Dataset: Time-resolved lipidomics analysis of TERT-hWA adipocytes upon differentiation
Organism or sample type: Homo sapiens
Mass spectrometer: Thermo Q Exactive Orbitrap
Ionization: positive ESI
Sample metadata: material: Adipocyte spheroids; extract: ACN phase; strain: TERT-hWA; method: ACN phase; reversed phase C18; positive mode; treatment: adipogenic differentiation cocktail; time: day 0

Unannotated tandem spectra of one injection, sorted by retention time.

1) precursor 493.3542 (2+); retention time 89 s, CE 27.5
89.0604|1000, 133.0862|986, 177.1123|306, 85.1018|230, 87.0447|183, 288.9223|135
221.1386|133, 97.0081|126, 71.0864|119, 357.1480|106

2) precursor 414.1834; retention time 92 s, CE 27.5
97.0086|1000, 80.9486|769, 90.9774|686, 327.0781|666, 97.0053|649, 164.9206|539
82.9457|487, 385.8646|339, 211.8492|316, 88.1127|312

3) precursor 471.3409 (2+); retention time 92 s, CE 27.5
133.0863|1000, 89.0604|871, 66.4043|601, 177.1125|487, 97.0079|227, 164.9210|198
71.0863|156, 221.1395|151, 90.9772|127, 85.1018|121

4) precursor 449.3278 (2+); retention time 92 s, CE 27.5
89.0604|1000, 133.0862|918, 177.1122|480, 66.4030|449, 306.8526|441, 97.0075|298
71.0863|297, 66.4109|241, 85.1018|220, 66.4094|218

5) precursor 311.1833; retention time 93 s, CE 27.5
311.1834|1000, 164.9209|598, 97.0065|198, 293.2122|122, 173.1176|107, 106.9511|87
206.2186|69, 129.1327|64, 268.1288|62, 118.1290|59

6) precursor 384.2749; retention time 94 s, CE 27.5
237.1125|1000, 97.0078|513, 80.9485|407, 195.1381|331, 164.9207|307, 103.0759|298
209.1174|292, 180.8951|251, 207.1745|194, 293.1757|159

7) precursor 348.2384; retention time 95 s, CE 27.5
164.9209|1000, 222.8795|393, 97.0076|276, 307.1891|143, 82.9455|136, 289.9303|94
323.3599|93

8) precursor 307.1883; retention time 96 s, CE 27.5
164.9208|1000, 307.1883|282, 180.8951|58, 97.0070|57, 90.9773|39, 271.2050|28
189.0893|26, 264.8152|21, 59.0500|21, 289.2166|20

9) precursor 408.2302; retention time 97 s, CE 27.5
251.0470|1000, 164.9210|624, 195.1231|492, 89.0605|404, 222.8798|393, 133.0863|312
97.0073|305, 311.1044|132, 282.8359|130, 80.9486|123

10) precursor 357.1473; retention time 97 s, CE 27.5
357.1475|1000, 90.9772|289, 220.9348|206, 97.0067|62, 288.9222|50, 231.0786|44
226.1959|39, 301.1064|31, 80.9485|31, 202.0360|30

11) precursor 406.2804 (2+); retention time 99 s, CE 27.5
65.9992|1000, 222.8795|589, 164.9207|496, 185.0814|356, 97.0066|321, 66.0011|170
80.9486|150, 280.8376|141, 259.1544|118, 367.9902|116

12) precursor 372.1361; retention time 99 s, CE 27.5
65.9992|1000, 66.0012|540, 97.0071|493, 327.0786|436, 98.9848|392, 60.0816|327
90.9773|271, 174.9925|186, 80.9484|170, 315.3353|157

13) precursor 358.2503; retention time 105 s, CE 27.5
91.0549|1000, 149.0236|543, 164.9209|303, 222.8803|129, 209.0811|87, 97.0070|73
187.1808|65, 191.0707|58, 205.0862|55, 215.0831|53

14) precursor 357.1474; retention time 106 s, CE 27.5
357.1476|1000, 65.8934|507, 90.9773|351, 220.9347|333, 97.0083|129, 180.8942|57
80.9485|56, 231.0793|50, 288.9213|40, 141.1270|39

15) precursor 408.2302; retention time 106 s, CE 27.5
251.0471|1000, 89.0604|493, 164.9211|479, 195.1231|296, 97.0062|275, 133.0862|244
311.1046|181, 80.9485|159, 222.8791|146, 90.9772|125

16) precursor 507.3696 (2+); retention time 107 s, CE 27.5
133.0862|1000, 89.0604|947, 177.1126|445, 97.0077|229, 155.0993|136, 87.0447|136
149.1176|135, 221.1385|126, 306.8526|119, 71.0863|112

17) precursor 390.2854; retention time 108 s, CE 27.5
80.9486|1000, 90.9773|944, 97.0087|662, 97.0057|517, 386.8441|431, 75.9255|396
306.7709|359, 54.9742|302

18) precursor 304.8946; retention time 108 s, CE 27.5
90.9773|1000, 66.0258|306, 97.0059|69, 97.0091|60, 236.9065|45, 180.2327|36
86.0277|35, 164.9207|32, 151.1121|27, 82.9325|27

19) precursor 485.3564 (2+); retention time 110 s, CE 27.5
133.0862|1000, 89.0604|993, 177.1125|468, 71.0863|181, 97.0071|150, 85.1019|146
149.1175|133, 164.9209|113, 221.1384|109, 87.0447|94

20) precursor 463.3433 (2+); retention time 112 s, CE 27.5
133.0863|1000, 89.0603|853, 177.1125|586, 65.8144|376, 71.0863|262, 85.1019|175
149.1176|149, 221.1388|142, 65.8125|111, 87.0447|109

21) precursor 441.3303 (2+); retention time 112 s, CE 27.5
133.0862|1000, 89.0604|880, 65.7886|544, 177.1124|407, 90.9773|372, 71.0863|324
158.9644|307, 97.0076|200, 85.1019|163, 221.1392|149

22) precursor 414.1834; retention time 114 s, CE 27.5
97.0077|1000, 327.0780|646, 90.9772|633, 164.9208|590, 80.9486|452, 326.1018|349
192.8109|344, 220.9345|342, 325.1147|340, 104.0109|333

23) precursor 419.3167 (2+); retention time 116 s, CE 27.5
133.0862|1000, 89.0604|889, 177.1126|447, 71.0863|345, 66.1585|307, 85.1019|269
164.9209|168, 66.1565|167, 102.0681|146, 124.0810|141

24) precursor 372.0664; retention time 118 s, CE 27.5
269.2675|1000, 268.2640|234, 327.0782|182, 174.9924|145, 97.0061|137, 85.0292|134
98.9848|133, 97.0089|81, 179.1532|69, 246.7506|65

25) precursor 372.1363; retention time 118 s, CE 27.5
269.2672|1000, 268.2641|316, 98.9847|250, 327.0788|221, 174.9923|175, 97.0086|145
85.0291|137, 90.9773|136, 313.2359|98, 82.9454|86

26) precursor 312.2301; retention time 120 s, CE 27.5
98.9847|1000, 155.0471|356, 66.0290|237, 159.0419|186, 211.1100|151, 66.0310|136
97.0064|114, 90.9774|92, 73.0292|72, 107.9674|66

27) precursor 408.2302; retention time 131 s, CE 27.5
251.0474|1000, 65.9329|493, 89.0604|418, 195.1232|394, 133.0863|391, 65.9309|323
164.9207|248, 97.0059|177, 90.9773|154, 97.0091|147

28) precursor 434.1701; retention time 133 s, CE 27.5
97.0079|1000, 164.9209|816, 306.8519|491, 222.8793|383, 429.7998|258, 333.8019|245
90.9773|245, 390.8589|245, 65.0085|237, 280.1577|230

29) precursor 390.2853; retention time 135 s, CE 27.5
300.0628|1000, 224.0657|919, 97.0084|672, 226.0433|564, 128.9538|479, 97.0056|460
223.0640|437, 80.9486|432, 299.0626|426, 167.0556|417

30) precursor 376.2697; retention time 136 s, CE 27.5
66.0821|1000, 164.9209|575, 253.1954|341, 97.0071|325, 222.8793|173, 313.2164|106
58.0083|94, 219.8749|90, 335.2408|89, 98.9503|88

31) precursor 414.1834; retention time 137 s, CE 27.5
97.0079|1000, 327.0792|731, 90.9773|723, 369.1255|501, 164.9208|387, 220.9348|346
82.9456|317, 80.9487|307, 147.9624|181, 322.2322|165

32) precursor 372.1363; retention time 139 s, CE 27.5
174.9924|1000, 90.9773|978, 97.0072|872, 327.0781|720, 164.9208|361, 281.8736|340
269.9828|333, 250.8885|323, 271.2873|307, 146.8360|292

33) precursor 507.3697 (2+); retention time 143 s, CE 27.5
89.0603|1000, 133.0863|868, 177.1126|462, 71.0863|162, 85.1020|146, 306.8524|135
131.0708|132, 97.0058|132, 87.0447|122, 97.0090|102

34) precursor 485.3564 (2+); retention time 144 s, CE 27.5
89.0604|1000, 133.0863|750, 177.1125|359, 71.0863|226, 85.1020|163, 97.0079|162
149.1175|151, 164.9209|114, 221.1394|80, 155.0994|78

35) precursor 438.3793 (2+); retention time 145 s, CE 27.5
133.0862|1000, 239.1494|912, 89.0604|829, 227.2010|606, 65.9832|406, 164.9209|224
177.1125|216, 65.9812|170, 151.0967|151, 97.0059|128

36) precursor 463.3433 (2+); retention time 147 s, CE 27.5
89.0604|1000, 133.0863|854, 177.1124|377, 66.4070|273, 71.0864|210, 85.1018|206
87.0448|153, 149.1176|128, 199.1257|120, 73.0656|108

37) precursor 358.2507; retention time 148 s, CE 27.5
164.9208|1000, 91.0549|846, 222.8795|592, 149.0235|410, 215.0834|235, 97.0074|233
232.9086|180, 209.0814|136, 90.9774|121, 275.1423|86

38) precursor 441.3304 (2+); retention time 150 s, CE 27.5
89.0603|1000, 133.0862|920, 71.0863|340, 177.1124|305, 90.9772|295, 85.1019|220
121.0651|217, 165.0912|206, 158.9643|202, 149.1175|165

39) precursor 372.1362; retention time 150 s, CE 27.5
90.9773|1000, 174.9925|986, 98.9846|848, 327.0784|784, 97.0058|621, 82.9455|334
274.8925|323, 250.9996|321, 187.9228|302, 150.8825|272

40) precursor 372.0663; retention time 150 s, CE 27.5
66.0453|1000, 97.0081|329, 90.9773|280, 174.9924|259, 98.9848|233, 327.0804|135
97.0054|91, 107.1232|91, 228.0043|90, 128.8360|89

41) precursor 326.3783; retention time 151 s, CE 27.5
326.3786|1000, 98.9847|116, 159.0420|23, 174.9924|21, 97.0071|13, 164.9208|13
235.0504|9, 59.0500|7, 80.9485|7, 227.7831|5

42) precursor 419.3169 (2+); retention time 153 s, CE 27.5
89.0603|1000, 133.0862|951, 65.9345|547, 177.1122|302, 85.1018|286, 71.0863|259
97.0066|219, 65.9326|215, 149.1176|177, 401.1748|168

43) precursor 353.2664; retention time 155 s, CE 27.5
353.2666|1000, 90.9773|873, 80.9486|749, 158.9642|299, 97.0066|128, 164.9210|123
216.9230|94, 148.9355|75, 293.1717|36, 226.9518|33

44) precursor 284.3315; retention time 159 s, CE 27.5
284.3317|1000, 164.9209|122, 80.9486|54, 97.0065|22, 90.9773|18, 147.9984|12
81.0705|7, 89.0604|6

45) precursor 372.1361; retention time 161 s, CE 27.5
66.0023|1000, 327.0791|305, 98.9848|283, 97.0061|271, 174.9926|250, 90.9773|243
66.0008|171, 97.0092|154, 360.1949|87, 50.9711|82

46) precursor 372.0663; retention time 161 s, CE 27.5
97.0073|1000, 327.0792|829, 174.9925|635, 90.9773|599, 98.9848|581, 82.9455|349
225.7487|323, 283.2840|311, 319.2077|300, 52.9824|299

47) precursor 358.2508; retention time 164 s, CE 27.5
164.9208|1000, 91.0549|870, 222.8793|391, 149.0236|345, 215.0835|273, 97.0077|242
232.9075|172, 275.1411|136, 209.0811|107, 96.9222|86

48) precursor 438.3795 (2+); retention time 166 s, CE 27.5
133.0862|1000, 239.1494|773, 89.0603|643, 65.8375|361, 177.1121|168, 97.0066|155
164.9206|136, 65.8394|113, 151.0967|103, 90.9771|94

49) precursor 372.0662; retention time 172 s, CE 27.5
66.0031|1000, 98.9847|429, 174.9927|303, 327.0782|270, 66.0012|243, 90.9771|220
97.0090|207, 97.0058|192, 164.9208|147, 60.0815|123

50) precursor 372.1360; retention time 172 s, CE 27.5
65.8947|1000, 97.0082|374, 98.9847|356, 90.9772|336, 65.8966|330, 327.0778|263
174.9925|204, 158.9643|163, 361.0150|116, 276.8326|112

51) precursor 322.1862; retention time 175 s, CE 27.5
89.0604|1000, 97.0085|982, 187.0968|911, 157.0497|841, 97.0056|752, 180.8948|639
57.0708|519, 151.0971|485, 145.1227|469, 105.8668|415

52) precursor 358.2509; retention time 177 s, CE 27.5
164.9208|1000, 91.0550|604, 222.8795|463, 66.0128|420, 149.0236|237, 215.0836|215
232.9084|191, 66.0147|141, 97.0084|121, 159.0210|103

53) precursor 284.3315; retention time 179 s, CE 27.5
284.3317|1000, 164.9209|355, 80.9486|186, 90.9773|76, 147.9985|54, 97.0085|32
97.0056|21, 57.0707|19, 95.0861|17, 89.0603|14

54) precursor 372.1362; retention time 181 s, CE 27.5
283.2633|1000, 98.9847|264, 90.9773|250, 174.9924|232, 97.0074|229, 327.0784|212
344.7700|89, 82.9455|87, 164.9208|83, 241.1781|82

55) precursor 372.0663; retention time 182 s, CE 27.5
283.2636|1000, 65.9963|769, 98.9846|334, 97.0087|233, 327.0787|176, 174.9926|152
90.9773|148, 107.9674|135, 65.9983|122, 97.0053|116

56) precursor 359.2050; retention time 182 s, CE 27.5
164.9208|1000, 222.8795|464, 232.9081|147, 97.0061|61, 290.8665|50, 80.9486|46
149.0239|45, 91.0548|41, 96.9224|36, 97.0087|34

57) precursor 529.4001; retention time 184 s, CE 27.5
184.0737|1000, 86.0971|38

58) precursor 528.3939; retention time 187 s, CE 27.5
184.0737|1000, 86.0971|32, 97.0089|21

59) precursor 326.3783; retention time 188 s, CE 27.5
326.3784|1000, 98.9847|481, 174.9924|109, 159.0418|91, 97.0068|81, 80.9486|23
164.9207|22, 229.2085|22, 116.9954|22, 59.0500|19

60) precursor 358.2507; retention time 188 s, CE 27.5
164.9208|1000, 91.0549|740, 222.8793|685, 149.0235|365, 215.0837|360, 97.0071|205
232.9083|194, 275.1409|190, 159.0211|122, 341.2118|121

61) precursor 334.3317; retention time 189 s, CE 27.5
97.0060|1000, 80.9485|954, 57.0707|794, 89.0603|654, 85.1019|609, 164.9208|598
71.0863|572, 90.0637|344, 58.0741|329, 214.9024|281

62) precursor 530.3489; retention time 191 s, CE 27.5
184.0738|1000, 185.0772|229, 133.1016|76, 86.0972|38

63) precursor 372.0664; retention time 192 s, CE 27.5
98.9848|1000, 97.0076|772, 327.0782|772, 174.9924|570, 90.9773|454, 173.1842|358
213.1873|346, 91.0579|341, 100.9708|328, 149.8978|325

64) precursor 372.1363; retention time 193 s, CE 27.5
65.8965|1000, 90.9772|433, 97.0068|331, 327.0790|227, 98.9847|210, 174.9925|197
65.8949|173, 107.9673|152, 283.2629|129, 91.0580|128

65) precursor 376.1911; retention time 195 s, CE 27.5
376.1913|1000, 65.8974|152, 164.9207|75, 97.0082|49, 65.8955|34, 222.8798|23
98.9847|16, 176.9897|16, 129.0818|15, 114.1115|14

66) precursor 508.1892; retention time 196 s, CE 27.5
223.0643|1000, 299.0624|978, 97.0085|900, 90.9772|632, 225.0436|474, 306.8522|448
218.9209|445, 355.0699|432, 158.9641|422, 384.9429|421

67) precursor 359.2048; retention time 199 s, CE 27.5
164.9208|1000, 222.8794|593, 66.0502|419, 232.9082|171, 97.0084|106, 80.9485|74
91.0549|69, 97.0056|68, 96.9224|48, 349.1647|45

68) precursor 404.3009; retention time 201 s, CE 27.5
164.9212|1000, 80.9486|581, 90.9773|458, 97.0084|425, 97.0056|401, 284.8704|325
146.9589|264, 186.0851|262, 137.1818|230, 89.0608|226

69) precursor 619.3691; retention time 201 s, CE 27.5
492.3089|1000, 104.1075|933, 551.3831|274, 65.9740|269, 146.9821|117, 86.0972|109
97.0070|82, 346.3340|61, 470.2641|45, 480.4181|26

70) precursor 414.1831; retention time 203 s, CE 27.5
97.0075|1000, 327.0784|920, 90.9771|640, 369.1254|640, 102.1283|566, 220.9340|454
164.9208|404, 229.1874|323, 82.9456|310, 254.2917|303

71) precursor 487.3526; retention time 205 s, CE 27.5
346.3338|1000, 62.0609|180, 315.3392|70, 272.2970|53, 97.0071|45, 155.0106|44
216.0636|32

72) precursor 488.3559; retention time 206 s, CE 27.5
347.3372|1000, 216.9230|240, 226.9520|237, 90.9772|204, 80.9486|183, 97.0077|181
62.0609|168, 158.9644|167, 346.3333|144, 316.3428|52

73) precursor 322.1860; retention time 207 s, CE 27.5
187.0968|1000, 97.0072|960, 89.0603|462, 164.9206|455, 151.0964|428, 114.9357|356
80.0798|305, 302.9713|294, 64.9178|286, 143.0706|283

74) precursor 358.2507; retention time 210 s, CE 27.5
164.9208|1000, 91.0549|622, 222.8793|539, 149.0235|357, 215.0836|291, 97.0078|194
232.9084|178, 341.2115|144, 271.1465|119, 159.0208|107

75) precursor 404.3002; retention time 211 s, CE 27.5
341.2116|1000, 401.2688|151, 359.2220|127, 164.9209|61, 80.9485|55, 90.9773|48
97.0084|39

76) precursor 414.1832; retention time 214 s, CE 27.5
327.0789|1000, 90.9773|674, 97.0074|402, 164.9212|390, 102.1283|277, 80.9487|220
169.8606|164, 151.9167|160, 79.0979|157, 82.9455|151

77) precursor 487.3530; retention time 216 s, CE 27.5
346.3337|1000, 62.0609|122, 315.3385|63, 97.0074|61, 164.9208|48, 155.0111|26
90.9771|23, 272.2956|23, 302.9193|20

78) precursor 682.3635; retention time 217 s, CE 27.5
581.2438|1000, 525.1811|400, 637.3052|361, 65.8972|264, 216.9228|207, 65.8952|189
97.0085|101, 226.9516|85, 393.0865|85, 90.9772|63

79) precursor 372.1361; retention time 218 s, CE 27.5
97.0071|1000, 98.9847|789, 90.9774|676, 327.0787|604, 174.9926|419, 107.9674|323
158.9640|230

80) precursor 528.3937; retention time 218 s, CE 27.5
184.0738|1000, 104.1076|812, 528.3946|123, 86.0972|92, 510.3835|88, 66.0423|83
66.0443|47, 97.0064|42, 89.0603|29, 60.0817|29

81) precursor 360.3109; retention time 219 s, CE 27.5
342.2150|1000, 164.9208|188, 224.8761|107, 97.0068|73, 258.1573|47, 342.1936|43
232.9085|34, 80.9485|30, 91.0550|25, 85.0656|25

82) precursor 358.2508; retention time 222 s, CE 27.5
164.9207|1000, 91.0549|938, 222.8793|597, 149.0235|463, 215.0837|331, 358.2460|260
232.9083|231, 275.1409|192, 159.0208|170, 97.0083|152

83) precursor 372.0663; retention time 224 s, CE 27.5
97.0073|1000, 98.9848|902, 327.0788|576, 174.9927|537, 90.9773|447, 82.9455|397
107.9673|348, 89.0603|242, 168.8523|224, 328.2062|219

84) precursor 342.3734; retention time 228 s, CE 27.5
342.3735|1000, 80.9486|93, 66.0053|53, 90.9773|43, 66.0033|31, 164.9211|21
97.0084|18, 90.0920|17, 248.2455|9, 147.9985|9

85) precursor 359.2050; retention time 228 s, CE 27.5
341.2115|1000, 164.9208|681, 222.8794|365, 232.9081|93, 97.0073|62, 257.1541|60
96.9223|43, 149.0237|36, 91.0549|36, 80.9485|36

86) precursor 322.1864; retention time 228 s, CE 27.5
187.0970|1000, 97.0061|693, 97.0087|616, 128.9542|366, 157.0500|344, 149.0237|331
126.9831|330, 102.0193|309

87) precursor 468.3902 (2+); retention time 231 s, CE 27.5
133.0862|1000, 89.0603|859, 283.1757|643, 66.2385|474, 128.9537|355, 177.1122|257
216.9231|174, 239.1497|151, 80.9485|147, 97.0081|142

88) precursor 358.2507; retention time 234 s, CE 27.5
164.9208|1000, 91.0548|701, 66.0147|663, 222.8797|425, 149.0236|382, 215.0833|305
97.0076|239, 275.1410|137, 66.0166|107, 232.9077|106

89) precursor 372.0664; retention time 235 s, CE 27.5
174.9924|1000, 98.9847|995, 327.0781|739, 97.0084|722, 251.0017|538, 90.9774|438
82.9456|373, 235.7691|334, 67.9817|300, 136.1116|296

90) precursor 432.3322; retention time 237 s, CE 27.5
65.8946|1000, 65.8964|319, 306.8523|300, 97.0060|286, 90.9772|210, 97.0094|144
311.8962|85, 259.0058|75, 113.0812|72, 85.9822|66

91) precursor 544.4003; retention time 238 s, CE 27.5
425.2695|1000, 481.3321|531, 369.2066|484, 57.0708|364, 397.2745|251, 341.2114|248
313.1440|153, 379.2636|130, 66.0367|124, 453.3380|112

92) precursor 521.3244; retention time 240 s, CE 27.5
521.3250|1000, 57.9250|42, 97.0084|22, 57.9234|13, 232.9087|10, 492.6721|9
164.9210|9, 481.4292|9, 381.1948|8, 215.7949|8

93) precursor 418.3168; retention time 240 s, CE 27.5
164.9210|1000, 97.0069|814, 222.8797|440, 232.9082|287, 90.9773|259, 80.9486|237
224.8765|223, 316.2298|204, 101.0123|203, 195.9846|185

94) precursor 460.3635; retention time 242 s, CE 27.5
74.0972|1000, 97.0058|122, 128.9538|113, 97.0090|105, 243.1751|75, 424.1532|65
80.9484|61, 394.2686|56, 244.2057|54, 236.9706|53

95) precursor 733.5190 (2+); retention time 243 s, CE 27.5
133.0862|1000, 177.1124|373, 117.0914|148, 221.1390|108, 131.0706|105, 102.0681|87
265.1647|58, 175.0969|48, 124.0813|47, 111.1173|42

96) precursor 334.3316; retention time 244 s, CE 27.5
57.0707|1000, 89.0604|975, 71.0863|882, 80.9486|839, 97.0086|750, 82.9456|704
87.0447|545, 85.1019|513, 90.9772|509, 164.9209|492

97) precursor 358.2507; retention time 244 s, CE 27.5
164.9208|1000, 66.0304|916, 91.0549|818, 222.8794|553, 149.0236|477, 215.0837|349
97.0070|283, 232.9083|223, 275.1412|158, 57.0707|135

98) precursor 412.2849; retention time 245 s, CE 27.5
367.2273|1000, 90.9772|123, 97.0070|121, 80.9485|99, 82.9455|80, 216.9229|74
218.9203|60, 57.0707|55, 349.2167|49, 328.0823|49

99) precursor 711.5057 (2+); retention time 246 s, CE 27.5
133.0863|1000, 177.1125|373, 117.0915|130, 131.0707|107, 221.1388|90, 175.0968|55
155.0992|55, 111.1173|47, 113.0601|45, 102.0681|43

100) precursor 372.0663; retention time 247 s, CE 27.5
98.9849|1000, 174.9927|950, 97.0076|819, 90.9773|741, 327.0786|686, 82.9456|398
184.9328|306, 54.0214|289, 119.9941|272, 67.9781|263

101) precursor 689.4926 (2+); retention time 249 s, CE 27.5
133.0863|1000, 177.1125|377, 117.0915|136, 221.1387|120, 149.1176|96, 131.0706|90
97.1018|90, 199.1258|85, 155.0991|71, 111.1173|54

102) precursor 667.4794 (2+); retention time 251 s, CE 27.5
133.0863|1000, 177.1125|379, 117.0915|155, 221.1389|99, 149.1177|96, 124.0811|78
131.0707|75, 199.1257|75, 155.0992|61, 97.1018|55

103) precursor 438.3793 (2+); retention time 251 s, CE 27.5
239.1492|1000, 133.0862|847, 89.0603|663, 177.1125|180, 66.4097|144, 151.0969|135
164.9209|100, 107.0707|80, 195.1230|69, 90.9773|68

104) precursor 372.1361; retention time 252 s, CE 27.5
65.8810|1000, 97.0073|563, 90.9773|548, 65.8830|534, 327.0783|440, 98.9848|361
174.9926|341, 82.9455|146, 107.9674|137, 57.0720|115

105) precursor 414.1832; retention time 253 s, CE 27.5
327.0779|1000, 90.9773|719, 164.9206|569, 97.0062|508, 88.1128|460, 102.1281|456
80.9485|427, 122.8422|319, 158.9641|312, 97.0088|294

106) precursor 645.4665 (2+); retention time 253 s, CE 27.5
133.0863|1000, 89.0604|948, 177.1125|447, 117.0915|166, 149.1174|131, 221.1385|118
97.1018|83, 155.0992|70, 131.0707|64, 102.0682|51

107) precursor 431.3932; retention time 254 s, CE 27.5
312.2983|1000, 158.9644|657, 90.9773|600, 226.9518|325, 311.2946|267, 431.3935|267
97.0076|41, 159.9679|27

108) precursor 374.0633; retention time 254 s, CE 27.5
97.0073|1000, 301.1806|840, 245.1177|669, 98.9848|552, 174.9925|432, 177.0915|383
90.9773|303, 213.1852|289, 121.0289|194, 138.9136|187

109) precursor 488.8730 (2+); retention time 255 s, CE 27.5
216.9231|1000, 226.9519|970, 158.9644|531, 90.9772|520, 80.9486|382, 97.0063|129
294.8789|82, 873.8485|49, 97.0092|48, 447.5040|48

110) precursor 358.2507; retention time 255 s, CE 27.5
164.9208|1000, 91.0549|895, 66.0152|862, 222.8795|700, 215.0834|477, 149.0237|402
97.0090|162, 232.9086|151, 275.1412|144, 97.0058|144

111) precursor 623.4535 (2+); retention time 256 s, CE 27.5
89.0603|1000, 133.0862|955, 177.1125|408, 87.0447|186, 117.0915|143, 149.1175|142
199.1257|110, 221.1387|91, 131.0707|79, 97.1018|67

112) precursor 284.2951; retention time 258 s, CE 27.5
284.2953|1000, 164.9209|422, 80.9486|298, 90.9774|84, 147.9982|78, 97.0087|32
89.0605|28, 97.0060|27, 69.0706|25, 81.0706|23

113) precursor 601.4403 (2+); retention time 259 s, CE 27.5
89.0604|1000, 133.0862|966, 177.1125|414, 87.0447|191, 85.1019|142, 149.1175|132
117.0914|119, 102.0681|85, 221.1386|80, 131.0706|76

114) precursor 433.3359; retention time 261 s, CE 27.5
164.9210|1000, 306.8514|945, 90.9774|678, 97.0061|653, 97.0088|576, 82.9455|549
158.9641|484, 222.8789|394, 181.0703|362, 160.8950|359

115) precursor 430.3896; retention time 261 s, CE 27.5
311.2949|1000, 158.9644|724, 90.9773|610, 226.9518|495, 430.3897|161, 294.8792|52
97.0076|48, 80.9485|45, 164.9208|32

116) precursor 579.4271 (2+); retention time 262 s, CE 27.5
89.0603|1000, 133.0862|834, 177.1124|315, 87.0447|157, 85.1019|140, 149.1175|118
117.0915|103, 221.1391|66, 102.0682|65, 97.1019|59

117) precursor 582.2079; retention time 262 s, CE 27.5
97.0062|1000, 232.9088|633, 345.7237|555, 390.2555|530, 321.3049|506, 355.0711|476
477.8931|460, 133.9396|456, 73.9545|447, 146.0220|439

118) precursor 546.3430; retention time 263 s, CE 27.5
216.9232|1000, 229.1230|738, 455.2422|496, 80.9486|445, 57.0707|387, 97.0064|343
90.9773|309, 158.9648|285, 226.9520|248, 306.8527|195
